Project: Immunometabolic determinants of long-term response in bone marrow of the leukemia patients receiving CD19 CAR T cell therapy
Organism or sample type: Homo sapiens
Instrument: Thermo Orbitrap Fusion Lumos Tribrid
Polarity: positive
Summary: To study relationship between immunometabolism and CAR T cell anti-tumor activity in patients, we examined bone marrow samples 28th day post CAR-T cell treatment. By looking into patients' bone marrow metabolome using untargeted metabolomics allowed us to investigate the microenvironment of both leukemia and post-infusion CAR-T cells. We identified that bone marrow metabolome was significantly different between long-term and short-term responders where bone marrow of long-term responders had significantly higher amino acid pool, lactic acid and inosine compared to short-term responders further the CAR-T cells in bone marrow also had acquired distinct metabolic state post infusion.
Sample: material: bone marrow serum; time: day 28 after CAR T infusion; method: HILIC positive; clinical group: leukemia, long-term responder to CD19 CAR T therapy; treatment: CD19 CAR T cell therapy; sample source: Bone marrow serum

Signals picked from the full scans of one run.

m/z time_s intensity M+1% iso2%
371.1010 2 4.0e5 - -
555.8891 3 1.8e6 - -
338.3418 3 1.4e6 19 -
535.8834 3 1.3e6 - -
149.0233 3 8.3e5 - -
276.1958 3 8.0e5 19 -
163.1329 3 6.9e5 - -
255.0840 3 6.5e5 - -
123.0804 3 6.2e5 - -
283.0788 3 6.0e5 - -
97.0396 3 5.7e5 - -
328.2667 3 4.7e5 - -
533.8850 3 4.3e5 - -
149.0597 3 4.3e5 - -
596.9164 3 4.2e5 - -
554.9045 3 3.9e5 - -
553.8936 3 3.1e5 - -
228.2324 3 2.8e5 - -
109.0648 3 2.8e5 - -
101.0597 3 2.7e5 - -
403.1362 3 2.4e5 - -
153.0910 3 2.4e5 - -
155.1067 3 2.1e5 - -
227.1276 3 2.1e5 - -
180.1020 3 2.1e5 - -
211.1693 3 2.0e5 - -
158.1539 3 2.0e5 - -
295.1904 3 2.0e5 - -
111.0553 3 1.9e5 - -
282.2791 3 1.9e5 - -
163.0754 3 1.8e5 - -
183.1016 3 1.7e5 - -
161.0961 3 1.7e5 - -
113.0597 3 1.6e5 - -
294.1338 3 1.8e6 - -
194.1176 3 1.5e6 - -
253.1046 3 1.2e6 - -
311.1855 3 9.0e5 - -
271.0142 3 7.9e5 - -
222.1126 3 5.9e5 - -
380.1678 3 5.9e5 - -
109.1012 3 5.6e5 - -
172.1332 3 5.1e5 - -
112.0757 3 5.0e5 - -
148.0968 3 4.8e5 - -
198.1852 3 4.3e5 - -
578.9051 3 3.8e5 - -
294.2064 3 3.4e5 - -
267.0836 3 3.3e5 - -
135.0440 3 3.2e5 - -
170.1175 3 3.2e5 - -
191.1431 3 3.2e5 - -
173.1325 3 3.1e5 - -
267.1421 3 2.8e5 - -
346.2769 3 2.5e5 - -
242.2116 3 2.3e5 - -
363.1802 3 2.0e5 - -
230.1752 3 2.0e5 - -
169.0859 3 2.0e5 - -
142.1227 3 1.9e5 - -
152.0706 3 1.9e5 - -
227.2008 3 1.8e5 - -
209.1171 3 1.6e5 - -
92.0369 4 3.1e5 - -
332.1492 4 1.9e5 - -
124.0869 4 1.4e6 - -
102.1277 4 7.8e5 - -
214.9875 4 3.2e5 - -
106.0862 4 2.6e5 - -
193.1587 4 2.1e5 - -
291.1262 4 1.7e5 - -
229.1992 5 3.1e5 - -
296.1318 5 2.0e5 - -
316.1155 5 1.7e5 - -
266.1386 5 1.6e6 - -
262.1441 5 7.1e5 - -
490.2798 5 5.2e5 - -
178.2886 5 4.5e5 - -
289.2569 5 3.5e5 - -
207.1240 5 2.7e5 - -
137.0709 6 1.7e5 - -
104.1070 7 5.8e5 - -
80.1309 7 4.8e5 - -
104.9923 7 4.1e5 - -
186.9949 7 3.6e5 - -
268.9984 7 3.4e5 - -
158.9640 7 2.4e5 - -
261.1312 7 1.8e5 - -
245.1942 7 1.6e5 - -
261.1601 8 3.6e5 - -
125.0709 8 3.4e5 - -
416.2644 9 3.0e5 - -
396.1990 10 1.5e5 - -
356.1679 11 4.3e5 - -
128.0706 11 2.6e5 - -
124.0869 12 1.5e6 - -
126.1364 14 8.4e5 - -
217.1047 14 5.0e5 - -
74.0964 14 1.4e6 - -
165.9829 15 1.6e5 - -
